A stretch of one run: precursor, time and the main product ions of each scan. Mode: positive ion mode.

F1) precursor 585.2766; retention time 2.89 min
mz,intensity
86.096,53
146.059,50
167.078,58
223.093,61
228.128,67
240.106,56
267.112,53
311.118,72
349.272,53
364.109,59
366.150,60
399.189,53
466.236,72
468.048,55
468.971,78
480.215,56
525.290,76
526.288,55
530.988,70
553.491,72
566.743,51
583.291,999

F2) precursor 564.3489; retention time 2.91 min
mz,intensity
171.111,526
212.064,453
244.113,479
293.181,391
301.904,428
323.186,500
329.154,381
331.183,397
342.057,407
355.063,479
366.145,680
368.148,402
372.019,448
403.133,422
414.200,381
449.172,515
451.072,422
462.285,402
498.061,742
543.707,433
547.328,999
548.328,412

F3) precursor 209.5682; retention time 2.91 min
mz,intensity
100.988,692
105.070,788
164.030,720
170.008,634
175.095,778
183.156,432
193.002,913
193.067,778
193.101,999
201.067,970
207.174,970

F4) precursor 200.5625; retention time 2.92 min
mz,intensity
151.055,692
154.083,131
158.001,584
174.982,899
181.054,999
182.981,638
193.062,838
194.903,400
199.059,937

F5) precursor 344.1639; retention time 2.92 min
mz,intensity
95.085,90
96.090,32
114.057,30
187.060,40
254.138,999
255.143,140
273.089,20
307.031,20
315.144,30
326.160,75
327.161,29
344.168,138

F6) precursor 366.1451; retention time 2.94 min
mz,intensity
118.084,547
121.082,520
136.072,378
146.974,581
165.004,749
170.060,486
177.114,500
181.052,493
184.071,931
248.048,432
254.134,317
268.060,297
294.132,513
300.160,506
304.111,479
306.157,587
315.151,675
341.091,560
347.035,999
349.172,412
356.127,945
364.134,621

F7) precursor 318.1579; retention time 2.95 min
mz,intensity
89.060,880
90.062,437
107.070,999
133.087,636
150.059,383
168.139,741
171.064,636
181.043,393
189.043,398
189.106,552
209.031,477
211.045,398
216.085,388
237.064,407
243.124,383
255.070,477
261.069,417
266.951,487
275.120,383
282.092,422
316.154,870
316.209,492

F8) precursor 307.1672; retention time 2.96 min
mz,intensity
89.059,986
91.072,126
131.074,121
133.085,999
169.105,159
174.056,101
175.095,311
177.112,379
181.042,128
195.123,98
202.087,112
209.071,129
219.081,147
221.139,191
242.907,136
248.941,121
264.171,122
283.173,244
284.171,133
305.052,135
305.156,442
307.167,267

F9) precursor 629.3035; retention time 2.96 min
mz,intensity
157.088,78
184.079,117
197.062,81
205.045,76
209.119,74
309.031,96
310.097,193
328.105,325
356.198,96
398.207,78
412.060,85
429.063,92
504.033,117
554.256,111
568.227,83
569.308,171
570.318,81
581.354,84
614.365,74
621.875,87
627.319,999
627.394,87

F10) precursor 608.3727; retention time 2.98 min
mz,intensity
89.060,329
123.117,169
131.070,247
133.085,231
134.090,212
177.109,168
189.121,154
215.140,149
267.154,294
329.146,134
353.978,161
366.157,159
404.992,145
419.141,142
441.421,143
532.592,135
550.276,141
591.357,999
591.447,161
592.360,317
606.311,202
606.813,146

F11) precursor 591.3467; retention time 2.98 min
mz,intensity
89.060,999
133.089,563
134.092,569
152.111,662
181.050,502
227.013,613
263.138,618
286.883,541
323.077,497
344.169,563
366.158,475
412.869,530
443.291,469
449.038,475
451.083,629
466.883,751
484.764,662
499.160,464
511.253,464
526.775,475
558.264,635
580.962,497

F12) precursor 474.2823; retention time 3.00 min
mz,intensity
87.043,142
88.046,109
131.070,126
178.116,61
186.116,72
239.143,56
247.148,65
255.950,71
319.111,58
319.148,71
339.288,74
356.252,56
357.656,90
407.193,76
441.348,67
457.264,437
457.377,71
458.263,192
459.281,90
462.232,57
472.234,81
474.289,999

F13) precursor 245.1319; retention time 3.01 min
mz,intensity
97.100,360
115.031,158
153.090,220
171.099,363
171.142,235
174.950,225
178.058,198
189.088,210
189.111,571
190.115,305
192.926,133
199.910,78
211.189,263
225.922,213
227.125,999
228.130,265
229.034,90
229.136,260
238.917,125
243.176,175

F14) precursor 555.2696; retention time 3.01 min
mz,intensity
87.051,254
149.083,202
167.069,263
181.050,999
225.114,218
247.094,286
252.140,284
277.091,250
306.050,229
319.104,357
328.108,223
337.140,211
343.102,338
358.070,229
418.920,345
428.209,200
438.455,218
471.100,245
489.872,220
500.160,220
536.341,202
552.865,304

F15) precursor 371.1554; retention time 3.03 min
mz,intensity
133.085,84
155.021,74
189.047,161
199.093,69
207.049,150
209.151,129
233.068,215
251.083,245
271.208,68
277.096,150
284.090,67
313.175,78
318.840,71
323.881,85
337.172,159
337.670,145
338.162,73
339.906,90
348.159,999
348.665,320
348.815,70
352.348,95

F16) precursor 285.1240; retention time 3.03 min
mz,intensity
95.086,647
99.044,596
105.080,611
123.117,474
145.045,201
152.098,129
152.965,539
170.147,424
181.148,611
190.122,999
191.109,603
202.110,812
208.148,323
225.057,611
228.170,905
239.057,388
249.118,661
257.071,582
259.051,489
263.808,252
283.057,568
283.108,496

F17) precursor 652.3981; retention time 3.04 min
mz,intensity
89.060,525
133.089,384
177.111,403
191.065,244
229.118,175
269.136,209
274.128,203
286.024,180
303.160,200
319.176,191
426.218,189
452.188,200
478.190,191
484.770,230
522.693,242
538.261,223
540.617,288
559.728,200
584.208,175
605.896,200
635.392,999
636.383,486

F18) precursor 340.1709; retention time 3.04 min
mz,intensity
83.050,693
89.057,467
95.068,627
95.080,656
101.060,569
113.058,591
147.117,853
158.117,510
167.064,642
170.040,722
177.119,693
181.988,518
196.058,627
243.159,540
251.084,452
256.883,773
284.094,707
310.132,999
320.889,532
323.062,693
329.217,510
332.859,452

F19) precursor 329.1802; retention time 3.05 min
mz,intensity
89.059,943
123.039,265
123.116,258
166.089,489
202.105,999
216.125,644
226.094,252
228.128,299
229.078,333
238.086,271
238.141,302
250.148,261
257.041,436
263.095,320
275.105,358
276.901,324
283.166,265
294.922,258
303.249,299
311.134,401
312.712,299
319.098,358

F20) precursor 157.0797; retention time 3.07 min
mz,intensity
95.085,125
120.977,46
141.090,35
142.983,51
154.991,67
157.082,999

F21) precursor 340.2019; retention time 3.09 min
mz,intensity
87.046,32
89.059,839
107.070,34
131.069,35
133.086,999
134.089,53
155.099,112
164.101,51
168.107,29
177.110,559
178.111,115
195.121,50
199.127,71
221.136,130
227.051,28
239.157,49
265.203,29
281.165,29
283.172,181
284.163,28
327.202,120
328.206,32

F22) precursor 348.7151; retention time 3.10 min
mz,intensity
89.060,513
104.041,64
124.075,61
133.086,999
134.090,105
144.076,115
146.095,65
151.096,72
155.094,283
177.113,401
188.102,93
199.123,244
202.097,66
221.135,173
239.136,73
252.163,69
283.174,399
286.205,61
309.191,80
327.200,400
339.141,62
340.711,136

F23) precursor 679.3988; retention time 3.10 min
mz,intensity
89.061,274
131.072,179
133.085,999
134.091,114
175.096,165
177.111,832
182.057,94
201.115,106
219.120,142
221.136,297
222.143,125
327.196,125
345.164,99
371.228,191
377.017,123
441.274,275
475.124,96
529.336,160
537.802,95
547.336,103
651.332,120
671.637,101

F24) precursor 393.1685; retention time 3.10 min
mz,intensity
87.045,131
95.083,112
167.078,140
187.070,120
207.055,122
227.167,114
233.068,240
245.099,159
277.101,187
303.108,124
305.952,139
306.185,108
346.202,123
359.185,227
359.694,174
362.196,134
370.172,999
370.670,488
373.183,127
391.179,154
391.249,226
393.169,114

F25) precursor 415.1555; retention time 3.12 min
mz,intensity
173.076,105
202.119,121
209.043,247
227.057,245
228.060,103
245.068,999
246.086,96
257.098,81
263.080,778
265.178,122
281.087,84
307.226,121
328.080,116
353.966,94
380.239,101
381.698,83
392.188,88
397.918,82
405.219,130
411.243,102
413.210,211
413.269,121

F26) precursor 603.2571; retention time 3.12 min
mz,intensity
121.038,98
147.049,161
147.120,86
167.038,96
182.073,88
189.099,94
191.075,147
227.056,253
228.067,114
245.065,226
352.164,109
415.165,999
416.162,323
417.159,117
425.129,100
432.908,94
433.172,278
471.427,110
474.824,116
585.327,150
586.327,93
600.308,125

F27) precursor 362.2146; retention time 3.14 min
mz,intensity
80.053,26
87.043,45
89.059,720
90.064,40
102.066,71
107.069,50
124.081,69
133.085,999
134.088,61
146.092,34
155.098,130
164.103,46
168.105,29
177.111,514
178.113,65
195.118,26
199.125,78
221.136,130
239.148,28
265.162,33
283.172,83
327.200,39

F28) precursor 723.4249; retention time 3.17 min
mz,intensity
89.059,999
117.092,767
133.073,490
161.119,715
219.117,825
221.140,625
222.144,541
226.084,599
254.142,496
318.225,567
379.094,625
429.126,632
463.858,522
492.496,689
503.277,496
548.890,528
587.028,503
599.774,696
643.206,632
674.151,490
689.238,535
719.619,548

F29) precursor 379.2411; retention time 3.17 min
mz,intensity
89.060,701
133.085,791
158.082,505
167.078,684
173.076,500
174.075,577
191.147,642
203.108,505
205.135,577
207.061,494
233.073,624
246.129,541
254.138,505
258.064,523
297.067,535
330.375,690
349.186,672
359.180,999
362.231,963
373.215,910
377.156,541
377.651,577

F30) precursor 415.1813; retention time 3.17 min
mz,intensity
89.060,225
113.057,221
145.012,177
163.075,211
181.039,205
187.022,193
201.126,173
230.113,240
231.058,183
240.184,177
251.111,221
273.947,169
277.097,278
297.136,309
327.227,258
335.835,181
344.715,238
365.152,221
371.122,205
392.185,999
392.698,185
394.679,179

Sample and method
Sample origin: Homo sapiens
Acquired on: maXis
Clinical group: healthy
Material: facial skin swab
Extract: ethanol-water 1:1
Method: C18 reverse phase, ESI positive, maXis
Dataset: Shiseido skin samples
Tags: skin, beauty products
Accession: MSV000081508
